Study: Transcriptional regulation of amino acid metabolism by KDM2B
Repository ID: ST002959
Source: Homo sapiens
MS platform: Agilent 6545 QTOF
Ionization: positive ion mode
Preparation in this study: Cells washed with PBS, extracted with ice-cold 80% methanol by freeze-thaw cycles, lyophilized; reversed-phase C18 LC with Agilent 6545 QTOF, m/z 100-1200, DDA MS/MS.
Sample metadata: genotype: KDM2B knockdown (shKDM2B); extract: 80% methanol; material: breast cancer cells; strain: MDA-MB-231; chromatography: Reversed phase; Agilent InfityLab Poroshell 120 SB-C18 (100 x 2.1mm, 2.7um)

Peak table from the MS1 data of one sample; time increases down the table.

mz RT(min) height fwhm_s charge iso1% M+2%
260.160 4.09 1.5e5 4 - - -
434.123 4.12 8.7e5 5 1 18 4
265.121 4.12 2.4e5 4 1 16 -
206.102 4.13 3.2e5 7 - - -
234.133 4.13 2.8e5 6 - - -
221.092 4.14 4.2e5 10 1 13 -
376.170 4.14 2.3e5 4 - - -
376.567 4.18 5.8e5 5 3 58 -
90.092 4.18 3.0e5 28 - - -
564.347 4.19 2.2e5 5 2 71 -
310.128 4.20 2.9e5 8 1 16 -
295.128 4.22 4.0e5 4 - - -
271.201 4.22 2.2e5 14 - - -
311.123 4.24 2.3e5 4 1 18 -
219.133 4.25 1.3e6 4 - - -
370.166 4.25 1.9e5 4 2 46 -
192.086 4.26 2.4e5 4 - - -
281.149 4.27 5.2e5 4 1 15 -
227.102 4.27 2.8e5 5 - - -
246.144 4.28 8.7e5 4 - - -
251.077 4.28 4.3e5 4 1 11 -
261.144 4.28 3.2e5 4 - - -
296.135 4.28 1.9e5 4 - - -
247.128 4.30 7.9e5 4 - - -
161.981 4.30 3.6e5 305 - - -
160.097 4.30 3.2e5 4 - - -
439.181 4.31 2.3e5 4 1 19 -
260.160 4.39 5.5e5 4 1 11 -
354.078 4.39 2.2e5 4 1 11 8
449.223 4.40 1.4e5 4 1 22 -
434.123 4.42 2.4e5 5 1 20 -
483.120 4.42 1.6e5 4 1 19 -
218.188 4.43 2.5e5 6 2 28 -
254.068 4.44 2.6e5 4 - - -
204.086 4.44 1.6e5 4 - - -
223.107 4.48 2.8e5 4 - - -
310.089 4.49 1.6e5 4 - - -
260.160 4.50 5.2e5 4 - - -
290.175 4.52 9.6e5 6 - - -
461.209 4.52 7.3e5 3 1 20 -
184.097 4.52 6.6e5 4 - - -
245.117 4.52 5.5e5 6 - - -
492.139 4.52 4.8e5 3 1 35 -
320.043 4.52 4.7e5 4 1 12 36
90.055 4.52 4.1e5 6 - - -
307.186 4.52 3.1e5 4 1 15 -
304.069 4.52 2.9e5 4 - - -
309.005 4.52 2.6e5 5 - - -
518.269 4.52 2.3e5 3 - - -
305.055 4.52 2.3e5 4 - - -
258.074 4.52 2.0e5 4 - - -
439.228 4.52 1.9e5 3 - - -
367.187 4.52 1.9e5 4 - - -
473.209 4.52 1.9e5 3 - - -
98.023 4.52 1.6e5 3 - - -
447.214 4.52 1.5e5 3 - - -
477.176 4.52 1.5e5 3 - - -
288.195 4.53 3.5e5 330 - - -
224.127 4.53 1.4e5 38 - - -
346.160 4.55 1.8e5 4 - - -
189.123 4.57 5.5e5 4 - - -
209.102 4.58 1.8e5 4 - - -
233.149 4.59 1.1e6 4 - - -
254.159 4.59 1.7e5 4 - - -
302.195 4.63 7.5e5 4 1 16 -
240.180 4.64 9.5e5 4 - - -
212.149 4.64 7.8e5 4 - - -
243.133 4.64 4.9e5 4 1 13 -
152.128 4.65 1.3e6 4 - - -
180.159 4.67 7.4e5 5 - - -
135.101 4.67 7.1e5 4 - - -
449.223 4.67 1.5e5 5 1 28 -
493.195 4.68 1.7e5 6 1 23 -
224.127 4.70 1.4e5 17 - - -
382.196 4.71 1.8e5 4 1 21 -
194.007 4.73 2.6e5 47 - - -
111.044 4.73 2.1e5 100 - - -
483.120 4.77 2.7e5 4 1 21 9
168.008 4.80 2.0e5 213 - - -
146.117 4.81 1.2e6 5 1 7 -
239.106 4.82 2.8e5 4 1 11 -
231.170 4.82 2.5e5 4 - - -
208.063 4.82 2.4e5 5 - - -
206.102 4.86 6.0e5 4 1 9 -
323.090 4.88 1.7e5 4 - - -
152.070 4.88 1.6e5 11 - - -
235.111 4.89 3.7e5 4 1 21 -
412.710 4.89 2.1e5 4 2 36 -
103.087 4.93 1.4e5 60 - - -
285.217 4.94 4.9e5 14 1 16 3
177.980 4.95 2.1e5 76 - - -
234.133 4.97 3.3e5 9 - - -
158.096 4.97 1.9e5 52 - - -
235.169 4.98 1.7e5 32 - - -
224.166 5.00 3.0e5 4 - - -
238.107 5.01 2.2e5 4 - - -
147.065 5.01 2.1e5 5 - - -
205.003 5.01 2.0e5 90 - - -
129.055 5.01 1.5e5 22 - - -
162.991 5.03 2.7e5 374 - - -
245.058 5.03 1.5e5 4 - - -
253.117 5.05 1.0e6 4 1 13 -
280.128 5.07 5.4e5 4 1 14 -
197.128 5.07 3.2e5 4 - - -
202.086 5.07 2.4e5 4 - - -
342.130 5.07 2.1e5 6 - - -
243.182 5.09 3.7e5 5 2 26 -
113.060 5.11 8.8e5 6 - - -
367.149 5.11 6.0e5 6 1 20 4
142.159 5.11 1.8e5 4 - - -
131.070 5.12 3.3e5 4 - - -
384.178 5.12 1.8e5 7 - - -
467.695 5.12 1.4e5 6 2 41 -
294.173 5.13 1.9e5 3 2 29 -
165.112 5.16 2.1e5 5 - - -
474.702 5.16 1.8e5 7 2 46 -
129.054 5.16 1.6e5 15 - - -
294.144 5.18 6.4e5 4 - - -
118.065 5.19 1.2e6 3 - - -
144.081 5.19 1.1e6 5 - - -
227.079 5.19 1.1e6 5 1 12 -
289.049 5.19 5.7e5 5 - - -
305.021 5.19 5.2e5 5 1 8 38
250.154 5.19 3.8e5 5 - - -
143.072 5.19 2.7e5 6 - - -
203.081 5.19 2.3e5 5 - - -
336.040 5.19 2.1e5 5 1 21 -
237.087 5.19 2.0e5 5 - - -
258.008 5.19 1.7e5 4 - - -
142.065 5.19 1.5e5 4 - - -
304.014 5.20 8.5e5 5 - - -
200.091 5.20 2.7e5 4 - - -
160.075 5.20 2.0e5 3 - - -
221.092 5.20 1.9e5 6 - - -
392.148 5.20 1.8e5 3 - - -
158.084 5.22 4.2e5 6 - - -
295.165 5.22 2.9e5 3 1 21 -
223.107 5.22 2.0e5 4 - - -
149.997 5.24 1.7e5 13 - - -
231.170 5.26 5.6e5 4 - - -
95.086 5.26 1.6e5 115 - - -
152.070 5.26 1.5e5 14 - - -
338.204 5.27 3.2e5 4 3 52 -
247.144 5.27 1.9e5 4 - - -
160.097 5.29 1.9e5 4 - - -
234.079 5.30 4.3e5 5 - - -
428.747 5.30 2.9e5 4 2 50 -
229.118 5.32 2.6e5 4 - - -
237.123 5.34 8.3e5 4 1 14 -
127.039 5.34 7.0e5 77 - - -
347.192 5.34 1.8e5 4 - - -
244.154 5.34 1.6e5 4 - - -
173.029 5.35 1.3e6 316 - - -
307.132 5.36 1.5e5 9 1 21 -
270.168 5.37 1.5e5 4 2 27 -
192.069 5.40 7.8e5 4 - - -
190.053 5.40 4.1e5 4 - - -
237.126 5.41 2.6e5 4 - - -
267.134 5.42 9.4e5 4 - - -
117.102 5.42 4.6e5 235 - - -
136.062 5.43 9.2e5 6 - - -
324.092 5.43 8.9e5 4 1 11 4
338.108 5.43 4.0e5 4 - - -
340.088 5.43 2.5e5 5 - - -
323.096 5.43 2.1e5 4 - - -
356.118 5.43 1.4e5 4 1 15 -
281.113 5.44 8.3e5 4 1 15 2
109.101 5.44 2.0e5 7 - - -
310.149 5.45 2.4e5 4 1 16 -
152.128 5.47 5.0e5 4 - - -
180.159 5.47 4.4e5 5 - - -
146.081 5.47 2.2e5 88 - - -
413.202 5.47 1.6e5 6 1 14 -
234.133 5.48 2.1e5 10 - - -
181.028 5.49 1.5e5 59 - - -
192.065 5.50 7.7e5 4 1 12 -
277.118 5.50 1.9e5 4 - - -
293.115 5.50 1.9e5 6 1 20 -
270.154 5.54 2.5e5 4 - - -
284.206 5.56 5.0e5 4 1 12 -
234.079 5.57 3.1e5 4 - - -
114.092 5.60 3.6e5 5 - - -
393.180 5.62 7.1e5 4 1 16 4
258.662 5.62 6.2e5 7 2 27 -
86.060 5.62 3.2e5 98 - - -
377.184 5.62 1.8e5 4 - - -
250.128 5.62 1.5e5 57 - - -
178.053 5.63 7.0e5 4 - - -
195.079 5.63 2.6e5 4 - - -
261.144 5.67 9.6e5 4 - - -
279.137 5.69 6.6e5 4 1 13 -
269.095 5.77 3.1e5 4 1 14 -
204.123 5.79 2.5e5 18 - - -
216.123 5.79 2.0e5 11 - - -
420.701 5.81 2.5e5 4 1 12 -
176.093 5.83 1.4e5 117 - - -
133.079 5.86 1.3e6 318 1 6 -
120.081 5.86 5.5e5 5 - - -
247.074 5.87 2.4e5 5 - - -
158.096 5.87 2.3e5 75 - - -
